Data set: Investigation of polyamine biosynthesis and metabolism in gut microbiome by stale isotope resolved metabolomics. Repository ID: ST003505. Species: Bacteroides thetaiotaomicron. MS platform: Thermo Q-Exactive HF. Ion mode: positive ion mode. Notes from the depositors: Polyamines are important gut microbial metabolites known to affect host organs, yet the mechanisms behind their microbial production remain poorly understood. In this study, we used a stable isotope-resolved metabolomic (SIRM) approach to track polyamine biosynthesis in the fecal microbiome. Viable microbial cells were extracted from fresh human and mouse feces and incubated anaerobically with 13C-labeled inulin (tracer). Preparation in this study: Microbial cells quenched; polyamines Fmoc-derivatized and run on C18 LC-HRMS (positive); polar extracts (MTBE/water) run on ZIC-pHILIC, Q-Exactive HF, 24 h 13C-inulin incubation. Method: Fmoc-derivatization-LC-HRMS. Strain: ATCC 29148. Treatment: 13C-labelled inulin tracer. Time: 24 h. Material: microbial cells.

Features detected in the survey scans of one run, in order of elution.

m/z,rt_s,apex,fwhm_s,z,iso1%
320.0892,472,2.3e6,12,1,22
677.1706,472,1.9e6,14,1,34
229.1992,472,1.6e6,13,-,-
514.1575,472,1.2e6,7,2,53
340.1739,472,9.4e5,13,-,-
916.2646,472,8.5e5,9,-,-
494.6335,473,5.7e6,11,2,53
469.0918,473,4.9e6,16,-,-
465.6308,473,3.4e6,8,-,-
179.0759,473,2.8e6,6,-,-
317.0807,473,2.2e6,11,-,-
455.1024,473,2.1e6,14,-,-
691.1590,473,1.8e6,14,-,-
543.1597,473,1.5e6,8,2,71
189.5458,473,1.2e6,20,-,-
434.2073,473,1.1e6,11,-,-
634.1571,473,9.6e5,9,-,-
614.1804,473,8.5e5,8,2,100
975.2736,473,8.0e5,9,-,-
651.1915,473,7.9e5,15,-,-
453.1139,473,7.5e5,15,-,-
180.0851,473,7.3e5,5,-,-
711.3145,473,7.3e5,12,-,-
450.2290,474,2.9e6,15,-,-
643.1834,474,2.8e6,7,2,58
336.0538,474,8.2e5,10,-,-
403.0439,474,7.8e5,12,-,-
540.6886,474,7.7e5,20,-,-
120.0293,474,3.8e6,13,-,-
76.0399,474,3.8e6,14,-,-
440.2179,474,1.8e6,8,-,-
179.0729,474,1.4e6,6,-,-
595.2073,474,1.3e6,9,1,45
394.0693,475,3.8e6,10,1,25
339.1704,475,3.4e6,12,-,-
159.0764,475,3.2e6,8,1,8
143.0815,475,7.6e5,9,-,-
296.0457,475,7.2e5,10,-,-
523.6363,475,6.8e6,11,2,66
470.2049,475,6.4e6,15,1,33
118.0865,475,5.2e6,9,1,8
134.0449,475,4.7e6,13,-,-
272.2946,475,3.6e6,9,1,24
179.0945,475,3.3e6,9,-,-
298.1073,475,3.2e6,12,-,-
179.0768,475,3.2e6,10,-,-
672.1858,475,2.3e6,9,2,98
579.2812,475,2.0e6,13,1,41
569.6915,475,2.0e6,11,-,-
212.1069,475,1.7e6,8,-,-
101.0237,475,1.5e6,11,-,-
735.1765,475,1.4e6,10,-,-
495.6366,475,1.3e6,10,-,-
545.1519,475,1.2e6,4,-,-
291.0402,475,1.2e6,12,-,-
473.1135,475,1.1e6,14,-,-
546.1726,475,1.1e6,6,-,-
554.1432,475,1.0e6,7,-,-
179.2217,475,1.0e6,8,-,-
401.1707,475,1.0e6,12,-,-
271.0965,475,8.2e5,5,-,-
644.1862,475,7.8e5,12,-,-
692.1619,475,7.5e5,15,-,-
642.4655,475,7.1e5,9,-,-
711.2181,476,4.6e6,8,1,45
730.1912,476,3.8e6,8,2,99
256.0967,476,2.5e6,10,-,-
599.1956,476,2.3e6,11,-,-
179.0928,476,2.1e6,6,-,-
974.2703,476,1.4e6,10,-,-
733.1893,476,1.3e6,10,-,-
750.1677,476,1.1e6,10,-,-
448.2592,476,1.0e6,5,-,-
636.7014,476,8.8e5,6,-,-
746.2371,476,8.4e5,13,-,-
441.2215,476,7.4e5,8,-,-
773.1315,476,7.3e5,11,-,-
470.0951,477,1.3e6,15,-,-
194.0964,477,1.2e6,10,-,-
466.6339,477,9.2e5,8,-,-
459.2031,477,3.5e6,9,-,-
304.8748,477,1.8e6,5,-,-
198.0761,477,1.1e6,9,-,-
467.0536,477,7.2e5,13,-,-
553.6420,478,3.5e6,11,-,-
398.2439,478,3.3e6,14,1,31
749.1652,478,1.9e6,11,-,-
199.1229,478,1.7e6,9,-,-
673.1888,478,8.6e5,9,-,-
734.1919,478,8.2e5,12,-,-
644.7489,478,7.6e5,10,2,71
598.6939,478,3.0e6,11,1,61
358.1186,478,1.5e6,11,-,-
175.1078,478,1.0e6,11,-,-
515.6475,478,7.6e5,12,2,75
114.0916,479,6.9e6,9,1,8
705.3642,479,6.4e6,8,1,56
253.1376,479,4.0e6,10,-,-
226.1550,479,3.7e6,11,1,17
98.0605,479,3.3e6,11,-,-
209.1285,479,2.7e6,9,-,-
486.1788,479,1.3e6,16,-,-
460.2059,479,1.2e6,7,-,-
551.1758,479,1.1e6,6,2,64
88.2950,479,1.1e6,9,-,-
344.6202,479,1.0e6,14,2,53
522.1727,479,9.7e5,11,2,86
600.2027,479,8.6e5,8,-,-
273.0297,479,8.6e5,9,-,-
195.0078,479,7.8e5,16,-,-
88.2967,479,7.4e5,11,-,-
713.2333,479,1.4e6,8,-,-
304.8683,479,1.3e6,2,-,-
217.0400,479,1.1e6,16,-,-
190.0023,479,8.9e5,17,-,-
165.0701,479,8.8e5,13,-,-
255.1531,479,7.7e5,9,-,-
158.0944,479,7.5e5,9,-,-
822.3828,479,7.4e5,13,-,-
180.1013,480,3.0e6,6,1,15
378.1785,480,1.7e6,11,1,19
245.0349,480,1.4e6,18,-,-
400.0968,480,7.3e5,11,-,-
558.2233,481,3.5e6,9,1,37
213.0183,481,3.0e6,17,-,-
227.0242,481,2.6e6,18,-,-
216.5835,481,2.4e6,7,-,-
353.2189,481,1.1e6,6,-,-
413.1651,481,1.0e6,9,-,-
544.6500,481,9.2e5,12,-,-
309.0506,481,8.7e5,11,-,-
222.0191,481,8.0e5,17,-,-
178.9191,481,7.6e5,5,-,-
254.1497,481,6.7e6,8,-,-
362.2975,481,3.2e6,15,2,47
199.0295,481,3.0e6,139,-,-
565.2659,481,2.7e6,10,-,-
527.0973,481,1.8e6,14,-,-
228.1707,481,1.8e6,9,-,-
218.0468,481,1.7e6,15,2,37
167.0128,481,1.4e6,9,-,-
570.1930,481,1.3e6,13,2,77
231.0288,481,1.0e6,14,-,-
352.1544,481,9.6e5,9,-,-
597.2314,481,8.2e5,6,-,-
264.6036,481,8.1e5,12,-,-
332.3158,481,7.6e5,8,-,-
174.0761,481,7.5e5,11,-,-
136.0619,481,7.4e5,5,-,-
103.5080,481,7.1e5,10,-,-
206.5389,482,2.2e6,18,-,-
205.0754,482,1.6e6,11,2,40
171.9919,482,1.0e6,16,-,-
321.1234,482,7.3e5,8,-,-
335.1389,482,1.5e6,11,-,-
472.2215,482,1.3e6,9,-,-
204.0083,482,9.3e5,18,-,-
530.6440,482,8.2e5,5,2,61
264.1019,483,2.5e6,10,-,-
299.3057,483,1.1e6,14,-,-
525.2707,483,8.4e5,8,-,-
355.2630,483,7.5e5,11,-,-
508.2024,483,7.0e5,10,-,-
373.2738,484,1.0e6,9,-,-
270.2791,484,6.0e6,14,-,-
265.1100,484,1.4e6,8,2,45
252.5939,484,1.3e6,5,-,-
205.0572,484,7.6e5,5,-,-
253.6018,484,7.2e5,4,-,-
90.5264,485,6.9e6,13,-,-
272.2858,485,2.4e6,16,-,-
82.5377,485,1.8e6,13,-,-
158.1540,486,5.4e6,13,-,-
412.3209,486,2.6e6,9,1,30
88.0237,487,9.1e5,5,-,-
198.0675,487,1.7e6,5,2,26
288.0781,488,2.6e6,11,2,51
225.1961,488,1.5e6,9,-,-
652.4681,488,1.2e6,6,1,52
181.0562,488,1.2e6,6,-,-
189.0622,488,1.1e6,5,-,-
656.4817,488,9.2e5,8,-,-
658.4882,488,9.1e5,9,1,67
657.4848,488,7.5e5,7,-,-
397.0709,488,7.4e5,4,-,-
341.1076,488,4.3e6,7,1,21
169.0467,489,5.2e6,8,-,-
318.0917,489,1.7e6,6,-,-
437.1482,489,7.9e5,3,-,-
317.0990,489,9.6e5,6,2,60
407.6255,490,6.3e6,7,-,-
465.6494,490,1.7e6,7,-,-
271.2824,490,1.3e6,13,-,-
182.0237,490,7.7e5,5,-,-
364.1434,490,7.3e5,7,-,-
425.3412,490,7.3e5,6,-,-
308.3165,491,6.6e6,10,1,28
473.3626,491,5.1e6,11,1,34
305.3064,491,4.0e6,10,-,-
310.3232,491,3.3e6,11,-,-
436.6633,491,3.2e6,4,2,57
317.1170,491,3.1e6,4,2,53
315.6175,491,3.0e6,8,2,32
579.1703,491,2.4e6,9,1,35
436.6463,491,2.0e6,5,-,-
619.2020,491,1.9e6,5,-,-
312.3298,491,1.8e6,9,-,-
344.6381,491,1.6e6,5,-,-
363.1355,491,1.1e6,10,-,-
92.0374,491,9.4e5,24,-,-
190.9795,491,9.1e5,9,-,-
377.0809,491,9.1e5,8,-,-
434.1712,491,9.0e5,9,-,-
145.0189,491,8.2e5,5,-,-
488.6968,491,7.1e5,4,-,-
336.0996,491,5.6e6,6,1,22
409.1757,491,5.1e6,17,1,32
482.2108,491,4.9e6,15,1,37
633.1895,491,3.6e6,5,1,48
437.3413,491,3.1e6,8,1,34
622.2128,491,2.9e6,5,-,-
457.1722,491,2.2e6,8,-,-
520.1970,491,1.9e6,6,2,60
348.1207,491,1.8e6,7,-,-
399.6547,491,1.8e6,3,-,-
579.2064,491,1.6e6,5,-,-
104.0710,491,1.5e6,7,-,-
172.0755,491,1.3e6,5,-,-
292.2941,491,1.2e6,3,-,-
691.1947,491,1.2e6,4,-,-
465.6857,491,1.1e6,3,2,58
482.6830,491,1.0e6,5,-,-
286.1218,491,9.7e5,4,-,-
469.1282,491,9.3e5,7,-,-
619.2386,491,8.8e5,6,-,-
385.6407,491,7.4e5,5,-,-
425.2070,492,4.8e6,7,1,41
526.2004,492,3.8e6,5,-,-
501.2020,492,2.3e6,10,1,40
633.1541,492,2.2e6,5,1,45
688.2320,492,1.8e6,5,-,-
261.0719,492,1.6e6,14,-,-
527.1719,492,1.5e6,4,2,90
397.1072,492,1.4e6,8,-,-
639.7252,492,1.3e6,5,-,-
427.5940,492,1.2e6,2,-,-
382.0962,492,1.2e6,7,-,-
712.2320,492,1.1e6,5,-,-
323.0877,492,1.1e6,6,-,-
408.6295,492,8.8e5,6,-,-
198.0761,492,8.0e5,3,-,-
770.2737,492,7.5e5,2,-,-
575.1490,492,6.2e6,4,1,26
436.6286,492,3.9e6,8,2,59
178.9190,492,3.8e6,3,-,-
190.0862,492,3.3e6,8,-,-
469.6728,492,2.0e6,9,2,88
148.0605,492,1.6e6,9,-,-
213.1235,492,1.4e6,8,-,-
501.6803,492,1.1e6,4,-,-
556.1753,492,1.1e6,6,-,-
169.5482,492,1.1e6,7,-,-
519.2028,492,1.1e6,4,-,-
386.1389,492,9.6e5,5,-,-
421.6414,492,9.5e5,6,-,-
413.0792,492,8.7e5,6,-,-
224.1280,492,8.3e5,5,-,-
90.0554,493,4.5e6,2,-,-
408.1272,493,3.8e6,8,-,-
514.6799,493,3.0e6,8,-,-
86.0606,493,2.1e6,11,-,-
241.1052,493,2.0e6,9,-,-
278.0577,493,2.0e6,8,-,-
500.1803,493,1.7e6,6,-,-
703.2517,493,1.6e6,4,-,-
550.7370,493,1.4e6,6,-,-
564.1516,493,1.3e6,7,-,-
623.2155,493,1.3e6,5,-,-
591.1211,493,8.6e5,6,-,-
356.6199,493,1.9e6,6,-,-
102.0553,493,1.5e6,8,-,-
351.6456,493,1.2e6,3,-,-
380.6323,493,8.1e5,4,-,-
540.1791,494,6.3e6,9,1,20
501.1798,494,1.9e6,2,-,-
180.0656,494,1.7e6,8,-,-
283.0469,494,1.7e6,10,-,-
673.2431,494,1.6e6,8,-,-
663.1786,494,1.5e6,4,-,-
553.1195,494,1.2e6,4,-,-
311.3265,494,1.0e6,10,-,-
304.8692,495,4.8e6,6,-,-
563.1486,495,4.6e6,8,-,-
549.7339,495,4.1e6,9,2,61
324.0543,495,4.1e6,9,-,-
702.2481,495,2.9e6,7,-,-
605.1368,495,2.4e6,8,-,-
437.1980,495,2.4e6,3,-,-
443.6543,495,2.4e6,5,2,63
350.0697,495,2.3e6,6,-,-
379.6390,495,2.0e6,8,-,-
363.0315,495,1.7e6,7,-,-
473.1406,495,1.5e6,7,-,-
760.2574,495,1.3e6,6,-,-
380.6191,495,1.3e6,10,-,-
472.6386,495,1.2e6,5,-,-
488.2029,495,1.2e6,4,-,-
705.1745,495,1.1e6,5,-,-
503.6773,495,1.1e6,7,-,-
379.2012,495,1.0e6,8,-,-
222.1126,495,9.4e5,7,-,-
229.1184,495,7.7e5,6,-,-
355.0376,495,4.8e6,6,-,-
514.1786,495,4.5e6,7,-,-
386.6089,495,3.5e6,8,2,55
136.0758,495,3.2e6,9,-,-
618.2198,495,3.1e6,3,-,-
152.0624,495,2.6e6,10,-,-
308.0467,495,2.6e6,3,-,-
527.6901,495,2.3e6,8,-,-
617.7172,495,2.2e6,8,-,-
646.7335,495,2.0e6,8,-,-
443.6367,495,1.7e6,5,-,-
633.2168,495,1.6e6,8,-,-
139.0547,495,1.6e6,12,-,-
442.1729,495,1.6e6,4,-,-
357.0755,495,1.2e6,9,-,-
178.3939,496,5.6e6,6,-,-
179.7810,496,5.3e6,6,-,-
322.6252,496,4.9e6,7,2,53
400.1705,496,4.8e6,7,2,58
610.1762,496,3.1e6,7,-,-
481.1904,496,2.6e6,5,-,-
474.2216,496,2.4e6,8,-,-
182.0956,496,1.9e6,10,-,-
324.1065,496,1.6e6,5,-,-
435.1742,496,1.3e6,4,-,-
567.1700,496,1.3e6,6,-,-
181.0565,496,1.2e6,4,-,-
179.3510,496,1.1e6,4,-,-
562.1824,496,1.1e6,3,-,-
296.0595,496,1.1e6,8,-,-
357.2786,496,9.6e5,9,-,-
308.6097,496,8.1e5,6,-,-
286.3105,496,6.6e6,9,1,29
391.0965,496,3.2e6,7,-,-
583.1846,496,2.7e6,8,-,-
368.0807,496,2.1e6,7,-,-
282.2985,496,1.9e6,7,-,-
130.0652,496,1.8e6,12,-,-
509.1506,496,1.8e6,9,-,-
340.0687,496,1.6e6,10,-,-
180.2263,496,1.4e6,8,-,-
487.7029,496,1.1e6,5,-,-
828.2569,496,1.0e6,3,-,-
77.0397,496,9.0e5,8,-,-
182.0814,497,7.0e6,9,-,-
178.9508,497,5.7e6,7,-,-
480.1997,497,4.4e6,6,-,-
176.0624,497,2.4e6,12,-,-
479.6467,497,1.9e6,7,-,-
163.0546,497,1.4e6,5,-,-
226.0710,497,1.3e6,7,-,-
647.1709,497,1.2e6,6,-,-
595.1839,497,1.1e6,17,-,-
179.0690,497,6.5e6,4,-,-
304.8742,497,5.7e6,5,-,-
534.1804,497,4.6e6,9,2,90
177.0700,497,1.7e6,14,-,-
178.8184,497,1.5e6,9,-,-
812.2813,497,1.3e6,3,-,-
717.2673,498,6.5e6,8,1,50
651.2483,498,1.6e6,7,-,-
732.2362,498,1.6e6,7,-,-
636.1921,498,1.3e6,5,-,-
130.1057,498,9.1e5,8,-,-
412.3058,498,6.4e6,6,2,49
178.9470,498,5.5e6,7,1,17
538.2533,498,4.5e6,8,-,-
179.2508,498,3.9e6,4,-,-
508.6490,498,3.0e6,5,-,-
128.1070,498,2.8e6,3,-,-
527.1892,498,2.7e6,9,-,-
404.1493,498,2.6e6,8,-,-
644.2539,498,2.5e6,4,2,73
886.2909,498,2.1e6,8,-,-
165.0548,498,2.0e6,7,-,-
91.8005,498,1.5e6,10,-,-
570.1909,498,1.4e6,7,2,97
613.1308,498,1.1e6,11,-,-
313.1262,499,5.0e6,10,-,-
366.0424,499,3.3e6,13,-,-
555.7284,499,3.1e6,4,-,-
112.0760,499,2.6e6,9,-,-
664.7087,499,2.1e6,5,-,-
358.6357,499,2.0e6,14,-,-
91.0588,499,2.0e6,9,-,-
479.1671,499,1.9e6,8,2,96
647.2341,499,1.8e6,10,-,-
386.1753,499,1.8e6,9,-,-
